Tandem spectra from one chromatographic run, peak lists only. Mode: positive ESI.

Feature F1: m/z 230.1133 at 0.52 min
230.1129:1000
227.0670:67
226.0352:62
213.1034:88
212.0943:121
211.1082:108
211.0140:77
206.0746:72
200.0976:70
197.0834:106
184.1078:72
180.0828:82
177.0465:70
174.0373:88
173.0819:72
170.0843:90
169.0607:90
167.1046:72
167.0004:72
166.0470:85
163.0921:82
163.0046:108
155.9750:59
145.0744:85
143.0705:64
141.0668:103
121.0766:62
96.0427:64

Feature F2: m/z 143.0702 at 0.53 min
143.0717:988
139.9807:53
125.0601:887
124.0611:49
102.0891:49
97.0648:1000
84.9584:61
79.0538:41

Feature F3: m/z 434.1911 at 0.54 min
434.1901:1000
432.0494:67
392.1833:143
384.0450:67
376.0825:63
375.1571:67
351.2349:80
340.0270:60
339.0348:67
323.1587:76
320.0594:67
281.0850:67
274.1531:93
272.1438:73
265.1663:78
261.1444:73
259.9951:91
258.0298:69
237.0055:69
228.9815:56
227.0689:56
213.1166:60
213.0492:82
201.0672:158
186.0842:58
173.0711:67
146.1654:67
111.0447:71

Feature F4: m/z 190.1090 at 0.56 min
190.1118:257
183.9022:61
174.0973:68
173.0984:78
172.0977:203
170.9859:78
167.9715:81
156.0744:74
149.9715:98
149.0899:95
145.1075:74
144.1445:128
144.1014:1000
134.0773:115
126.1296:81
126.0882:101
116.0679:88
98.0591:186
84.9612:122
79.0529:105

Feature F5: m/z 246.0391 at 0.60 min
235.0472:177
230.1049:158
229.1329:310
228.1323:430
227.1475:171
216.9986:203
208.0721:165
187.1364:209
186.1117:1000
185.1274:215
179.0715:253
175.1113:253
174.0800:158
171.0377:221
169.0909:203
159.0978:196
158.0902:228
156.0985:215
144.1003:215
139.0075:190
130.0513:190
124.0866:171
117.0763:177
116.0709:241
115.0886:234
115.0675:234
114.1026:241
84.0817:158

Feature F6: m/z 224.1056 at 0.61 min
215.9818:67
207.0629:42
206.0941:167
206.0475:118
184.0742:61
180.1228:42
178.0490:49
176.0685:40
175.0439:44
163.0757:63
163.0552:44
162.0556:1000
161.9852:49
160.0723:86
152.9634:46
149.0952:63
144.0489:54
135.0633:42
120.0243:58
115.0926:56
114.0652:40
113.0559:63
113.0260:51
112.0506:42
109.0634:46
85.0842:46

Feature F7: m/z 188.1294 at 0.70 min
188.1306:1000
181.9532:77
171.0567:38
170.1136:163
170.0846:88
164.9511:46
163.9363:54
152.1142:96
142.0888:46
133.9867:42
124.1084:36
123.0815:33
119.9544:56
100.9881:54

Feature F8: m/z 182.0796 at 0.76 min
182.0802:1000
177.9812:39
164.0731:49
160.0709:83
159.9649:50
158.9999:80
137.0438:58
136.9544:33
134.0967:37
113.9629:146
111.0465:47
110.0645:74
110.0492:49
100.9515:56
97.9654:87
95.9751:43
77.8713:60

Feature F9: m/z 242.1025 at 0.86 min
242.1024:1000
213.0455:76
206.0469:57
197.7984:60
170.1218:95
164.0391:63
139.9419:101
100.0775:120

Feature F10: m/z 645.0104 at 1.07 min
645.0193:1000
643.1854:231
616.1986:286
603.0622:308
581.1825:187
571.0126:297
559.7846:341
556.8773:176
547.7210:407
517.6912:187
516.1479:242
491.8960:242
463.1678:176
436.9591:330
415.1115:198
402.8183:198
395.0277:286
360.8502:198
330.1061:253
321.1711:264
320.9134:198
242.0548:176
215.9389:253
82.9437:264

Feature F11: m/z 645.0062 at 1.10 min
645.0085:1000
632.9099:623
620.6392:600
601.9999:556
562.0034:467
539.0056:534
533.9761:356
527.3915:711
519.0718:378
512.9384:578
512.7999:623
511.9424:356
507.9261:422
456.8463:467
400.9942:667
389.9817:556
357.0851:356
335.0941:822
330.1552:645
299.2602:711
287.2036:645
276.0796:845
237.0670:422
170.0821:467
142.9516:422

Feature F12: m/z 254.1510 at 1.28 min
254.1495:327
213.0754:59
212.1401:240
212.1148:53
196.1147:194
195.1136:1000
195.0363:49
194.1259:57
183.0534:42
167.1178:276
148.1209:53
136.1024:44
125.0735:115
87.0398:40

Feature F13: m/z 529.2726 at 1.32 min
527.1414:68
502.0201:119
489.0442:71
467.0237:74
436.9283:85
426.1128:102
387.2450:54
369.0216:51
366.0870:85
364.0518:77
357.2336:77
352.8669:91
321.1732:65
310.0768:68
304.0602:77
286.9529:80
283.0629:71
277.1367:270
276.1303:1000
276.0833:77
254.8405:119
216.0507:54
186.0721:62
163.0412:45
159.0407:54

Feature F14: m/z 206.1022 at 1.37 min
189.0731:101
188.0724:1000
170.0601:44
159.0903:58
147.0620:40
146.0606:541
144.0814:146
143.0784:68
118.0638:82
117.0619:46

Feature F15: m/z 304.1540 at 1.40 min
304.1510:753
302.1914:377
297.0511:143
287.1649:104
286.1450:1000
260.0715:84
257.1196:120
243.1243:123
242.1146:140
239.1022:97
230.1188:88
227.1159:107
212.0825:127
210.0919:140
207.1141:78
199.0786:136
188.0957:166
186.1677:88
175.0786:94
171.0735:104
152.0567:91
148.8888:78
148.0766:84
144.1034:257
124.0377:91
123.1160:81
103.0919:84
102.0910:104

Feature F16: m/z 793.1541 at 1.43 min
173.1376:117
172.1334:1000
154.1223:147

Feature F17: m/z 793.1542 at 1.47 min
173.1371:118
172.1340:1000
154.1237:162
137.0953:44

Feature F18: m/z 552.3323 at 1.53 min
552.3258:147
530.0984:51
514.3247:57
460.8593:53
422.2472:54
400.2160:59
399.2224:1000
399.1654:57
399.0446:75
393.9587:46
382.2028:152
381.2565:50
381.2050:847
381.1104:50
379.1586:42
363.1949:86
269.1162:48
264.1114:107
248.1096:51
246.1035:458
228.0894:347
210.0783:219
194.1222:110
180.0718:53
172.1292:120
166.0935:50
155.1288:43

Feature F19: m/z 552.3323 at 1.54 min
552.3306:306
533.1811:59
519.8835:70
422.2264:66
403.1951:91
401.2240:129
400.2206:372
399.2198:785
383.2276:95
382.2121:272
381.2067:1000
381.1571:113
381.1080:93
370.8294:55
364.2001:104
363.1982:138
315.1018:55
285.0930:64
284.1085:47
264.1088:72
246.1010:698
229.0893:76
228.0893:344
210.0788:144
184.0946:47
172.1337:180
172.1078:59
154.1224:78

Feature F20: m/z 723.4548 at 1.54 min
640.7768:42
590.2788:91
553.3382:218
552.3318:900
551.1186:47
549.1984:49
403.1867:50
400.2257:246
399.2178:1000
398.3136:43
382.2087:221
381.2063:840
365.2627:45
363.1963:211
344.0676:50
246.1015:354
228.0951:193
210.0835:102
172.1326:88
147.0667:44

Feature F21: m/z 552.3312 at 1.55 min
552.3318:315
534.3249:54
518.0017:58
401.2199:48
400.2176:160
399.2166:1000
382.2054:92
381.2063:509
363.2003:51
278.0510:41
246.1017:316
229.0900:65
228.0957:154
210.0800:48
197.7641:40
173.1363:48
172.1306:159

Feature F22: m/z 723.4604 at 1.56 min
591.2787:140
554.3398:95
553.3303:194
553.2802:56
553.2083:52
552.3297:782
534.3448:43
467.2734:58
466.7009:44
401.2291:46
400.2181:239
399.2164:1000
382.2037:133
381.2099:944
381.1498:71
364.1801:91
363.2188:51
363.1905:53
343.2753:43
264.1113:56
263.8910:44
246.1008:390
228.2256:48
228.0897:268
194.1116:61
172.1335:160
154.1224:146

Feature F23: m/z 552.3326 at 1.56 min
552.3311:333
400.2234:192
399.2174:1000
382.2044:128
381.2049:385
363.1856:42
264.1162:49
246.1026:221
228.0935:190
210.0816:49
172.1353:89

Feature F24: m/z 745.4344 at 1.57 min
628.2144:44
591.2792:62
590.2776:94
576.3066:51
575.3144:85
574.3143:369
573.2684:54
421.1993:304
407.1773:66
404.1809:103
403.1877:1000
402.3209:43
398.2100:47
250.0667:41
217.1051:55
216.0977:72
195.1200:72
194.1166:320

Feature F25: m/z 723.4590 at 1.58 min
591.2786:75
590.3049:63
590.2598:72
553.3358:273
552.3315:829
467.2470:50
403.1906:62
401.2241:45
400.2171:308
399.2150:1000
385.1967:53
382.2099:155
381.2065:881
364.1876:72
363.1966:76
264.1128:82
246.1026:361
228.8805:41
228.0896:279
194.1148:122
174.1321:41
172.1323:175
154.9033:42

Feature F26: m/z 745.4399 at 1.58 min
706.0002:47
597.2845:76
590.2775:119
576.3222:69
575.3184:121
574.3048:266
537.1724:86
467.1740:42
422.1970:51
421.1979:164
417.1703:73
404.1932:129
403.1888:1000
400.2029:52
366.2361:55
365.2373:157
310.0450:47
210.0473:41
194.1151:311
194.0647:41
177.0914:45
172.1334:171
128.9508:44

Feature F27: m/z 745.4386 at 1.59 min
654.2925:71
617.3007:67
596.2935:84
594.2526:60
590.2736:161
576.3171:58
575.3220:236
575.0389:64
574.3154:667
489.7402:71
456.1569:73
447.1586:69
430.1493:62
422.2040:84
421.1960:272
405.1989:75
404.1942:105
403.1896:1000
365.2407:240
343.2624:127
246.1046:58
217.1049:60
216.0988:92
195.1154:94
194.1161:556
194.0774:69
173.1429:118
172.1346:234

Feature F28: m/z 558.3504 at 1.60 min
403.2061:90
389.2376:47
387.2205:180
386.2142:65
350.2072:42
217.1025:92
216.0980:1000
172.1338:99
172.1015:54
154.1248:126

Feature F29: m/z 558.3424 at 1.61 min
391.2057:46
388.2278:71
387.2251:404
370.2215:58
369.2172:46
217.1009:112
216.0988:1000
194.1216:45
172.1330:287
137.0969:74

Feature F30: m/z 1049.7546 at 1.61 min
931.2875:57
875.3398:52
860.2974:50
810.2295:55
790.2845:92
781.6872:54
769.3529:64
703.9910:62
703.7088:50
697.6373:55
639.2556:50
622.2834:70
611.1658:57
590.2814:106
544.1851:49
537.3688:70
536.3648:174
415.8129:67
404.0192:49
366.2417:257
365.2426:1000
341.8820:54
262.1527:52
216.0984:138
196.1190:77
195.1157:49
194.1142:983
172.1354:166

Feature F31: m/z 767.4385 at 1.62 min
680.0984:91
654.2620:171
600.2898:156
597.2960:143
596.2974:1000
596.2527:146
594.2808:79
593.2822:79
593.2375:82
588.2447:91
585.8138:91
584.9544:88
509.9260:91
426.3645:88
425.1079:101
419.1588:143
419.1053:85
403.1866:149
398.1286:76
395.9270:98
366.2524:88
356.0239:76
216.0994:152
195.1174:101
194.1138:683
176.1021:82
154.1225:91
115.0750:180

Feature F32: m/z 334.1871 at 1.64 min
334.1855:1000
317.1827:90
316.1746:896
315.9793:37
306.1103:39
299.1791:55
298.1722:153
294.0715:41
291.0477:44
280.1596:120
279.1157:61
262.1487:150
234.1549:57
227.1992:39
196.1359:139
184.1308:51
180.1362:52
172.1373:54
166.1244:348
154.1238:70
97.0256:48

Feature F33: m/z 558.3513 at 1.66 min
510.1649:52
509.0822:65
440.9982:70
408.9171:72
403.2073:74
389.1683:61
388.2155:130
387.2234:348
387.0681:59
386.0698:54
384.0072:46
369.2152:52
361.9964:70
343.2382:54
334.7731:46
314.8922:46
264.1068:46
260.8942:46
218.1029:43
217.1000:185
216.0967:1000
209.8774:48
205.0539:52
195.0474:43
194.1167:54
173.1368:137
172.1329:276
154.1251:159

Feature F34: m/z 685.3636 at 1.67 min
662.2129:52
646.2228:57
644.0240:57
622.8847:44
582.0012:94
567.0967:44
566.7989:65
553.1938:112
552.0517:76
542.2108:68
514.1265:50
513.1490:42
497.1795:60
421.9811:57
418.0370:55
375.0236:68
360.0701:50
347.0513:57
343.2556:65
329.0972:60
312.2380:94
246.1026:44
194.1222:76
174.1436:52
173.1385:185
172.1325:1000
155.1093:65
154.1234:222

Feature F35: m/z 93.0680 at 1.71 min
93.0700:1000
91.0533:130
77.0409:96

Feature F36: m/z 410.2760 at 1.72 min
241.1453:42
239.1269:61
182.0932:43
173.1375:152
172.1331:1000
172.1037:69
156.1115:51
155.1278:49
154.1243:209

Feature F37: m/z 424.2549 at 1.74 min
173.1393:159
172.1335:1000
154.1239:176

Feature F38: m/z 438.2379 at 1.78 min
436.1122:59
422.2087:43
415.0448:56
399.0418:79
397.1719:66
377.1961:64
367.1051:46
322.0376:61
273.0571:74
270.0635:77
268.1312:61
261.1125:72
256.0853:41
249.0046:56
210.0711:66
207.0252:69
175.1684:74
173.1379:330
172.1341:1000
154.1217:115

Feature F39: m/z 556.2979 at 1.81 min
509.1960:53
493.0052:61
471.9738:67
457.0028:63
400.2147:98
399.2197:93
385.1073:57
383.2175:87
382.1641:59
381.2115:89
305.1624:59
293.0750:51
282.0337:59
278.3352:67
247.0989:51
246.0971:51
228.0926:53
216.0982:248
198.9572:55
194.1061:55
173.1383:150
172.1331:1000
172.1091:93
161.0414:87
155.1232:114
154.1222:55
137.0998:61
75.0280:55

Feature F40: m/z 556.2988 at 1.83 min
553.3449:153
521.1523:103
498.0327:81
453.1118:79
435.0752:72
387.2224:165
385.1605:79
382.2001:96
370.1562:77
367.1852:72
349.1335:67
338.1529:69
330.8657:81
306.1452:69
306.0740:86
305.1578:268
279.1047:81
271.1052:62
240.0240:74
234.0143:98
216.0976:287
174.1488:112
173.1385:117
172.1335:1000
154.1216:163
152.0024:77
149.0044:62
137.0895:72

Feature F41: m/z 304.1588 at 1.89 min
304.1577:1000
302.1584:83
287.1475:138
286.1444:550
278.7023:153
268.1353:105
260.1765:53
242.1154:204
239.9945:66
225.0848:94
217.8798:61
214.0928:77
209.1230:62
208.1324:96
200.1318:53
197.0828:79
191.0894:83
185.0295:57
168.9618:70
166.1221:116
164.1018:72
154.1256:145
151.0737:70
139.1501:53
137.0926:53
122.0834:79
97.0294:101
86.0932:62

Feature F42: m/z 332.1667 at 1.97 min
332.1694:148
316.1761:1000
298.1664:112
280.1545:113
262.1453:240
250.1405:95
232.1287:40
208.1341:68
196.1335:96
167.1251:56
166.1221:479
154.1233:169
138.1259:60
97.0294:52

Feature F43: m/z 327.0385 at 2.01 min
327.0403:810
325.1589:339
314.0027:220
309.0470:196
308.1464:363
308.0231:875
295.0161:268
290.0577:202
281.9922:208
279.9985:411
279.0208:774
278.9955:208
275.9927:339
264.9961:262
264.1332:214
261.0290:536
246.0384:470
236.1313:232
234.0465:524
233.0358:1000
225.0041:232
212.0708:208
209.0011:220
191.9287:226
191.0871:226
166.0604:190
113.0253:190
111.0418:214

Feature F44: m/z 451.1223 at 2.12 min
451.1249:1000
445.0806:95
434.1786:89
433.2011:102
415.1706:118
396.2110:92
392.1610:82
389.0049:92
368.2004:85
366.9865:111
349.0749:92
340.1658:128
331.1794:177
329.1181:79
313.0766:92
306.9781:102
300.0988:79
296.1090:82
267.9857:144
267.1233:108
242.0766:92
221.0827:115
192.0834:111
177.1055:95
173.0819:95
172.1354:180
154.1172:121
125.0982:82

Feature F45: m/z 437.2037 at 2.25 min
437.1998:315
435.1689:148
425.0023:105
413.1183:130
409.0621:111
367.1429:130
355.1904:93
342.0345:83
323.1404:213
322.1433:556
316.0556:120
283.0892:86
282.1874:99
277.1459:108
257.1576:96
239.0919:89
224.0765:136
223.0725:1000
216.1406:108
216.0581:83
213.0862:99
203.0894:86
195.0751:741
190.9580:93
178.0844:83
176.0699:108
150.0932:123
116.0703:293

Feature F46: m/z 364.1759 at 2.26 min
364.1752:1000
362.2187:31
362.1305:16
347.1129:15
345.1631:15
251.1140:16
211.0788:54
210.0758:369
192.0664:19
182.0788:25
180.1465:17
179.0599:101
178.0489:19
174.0522:32
119.0851:28
109.1021:40
96.0941:22
93.0712:25

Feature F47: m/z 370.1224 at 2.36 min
370.1222:1000
356.1650:17
355.1606:219
327.1642:13
310.1608:9
309.1546:161
295.0925:25
279.1435:60
270.0788:17
269.0746:111
253.1274:11
237.1033:23
236.0283:11
235.1186:69
227.0381:15
226.0326:132
208.0987:13
208.0232:19
207.1215:14
198.0394:16
191.0915:58
171.0261:18
164.0498:11
163.0963:12
147.0659:46
103.0756:11
103.0391:121
87.0450:9

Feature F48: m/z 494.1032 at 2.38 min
494.1059:448
492.1807:79
491.1730:70
458.2160:79
432.1547:77
415.1582:130
414.1506:365
402.2496:70
398.0838:77
380.0334:84
377.2177:79
362.0134:82
349.0287:141
299.0928:70
295.0942:115
270.0796:139
269.0761:1000
253.1162:77
237.1029:213
236.1045:110
226.0303:161
213.1030:79
208.0995:134
158.1249:79
156.0598:86
152.0939:70
130.0656:91
91.0568:82

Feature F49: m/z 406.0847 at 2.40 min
402.0802:156
401.0793:548
384.0796:52
383.0702:1000
365.0461:75
344.1516:69
319.1058:102
302.1199:61
301.0990:180
283.0674:53
278.1575:49
272.9630:110
231.1005:48
228.9700:50
221.1039:199
219.0937:59
203.0951:61
201.0828:62
196.0753:65
190.9844:83
177.0817:50
174.9346:52
162.9932:74
154.9672:69
148.9606:49
146.9938:67
144.9810:73
137.0282:46

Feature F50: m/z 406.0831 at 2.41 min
404.2617:112
404.2143:70
404.1393:82
401.0768:906
384.0754:204
383.3337:74
383.0670:1000
319.1110:102
319.0554:68
302.1020:90
301.0946:646
293.1613:70
277.0755:108
272.9602:78
266.1440:72
231.0254:74
228.9661:82
221.1041:215
203.0915:174
201.0751:94
192.8764:68
185.0878:106
183.0701:117
170.0795:94
162.9904:131
158.0632:86
138.0609:88
117.0576:63

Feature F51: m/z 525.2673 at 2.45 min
525.2640:1000
506.2588:42
439.2353:52
394.1956:78
393.1762:67
392.2176:43
381.1064:53
375.1740:112
370.1229:40
346.1741:38
330.1975:60
327.1320:38
324.1192:53
295.0917:41
294.0167:39
290.1434:39
271.0284:44
262.1512:57
226.0165:39
213.1197:41
195.1301:37
166.1169:34
153.0984:35
145.0967:42
138.0957:50
127.0509:49
117.0715:38
115.0773:38

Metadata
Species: Homo sapiens
MS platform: maXis
Study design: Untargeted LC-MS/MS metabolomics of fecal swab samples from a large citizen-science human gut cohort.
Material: feces
Extract: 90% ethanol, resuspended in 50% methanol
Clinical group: unhealthy (not otherwise specified)
Title: AmericanGut3K dataset
MassIVE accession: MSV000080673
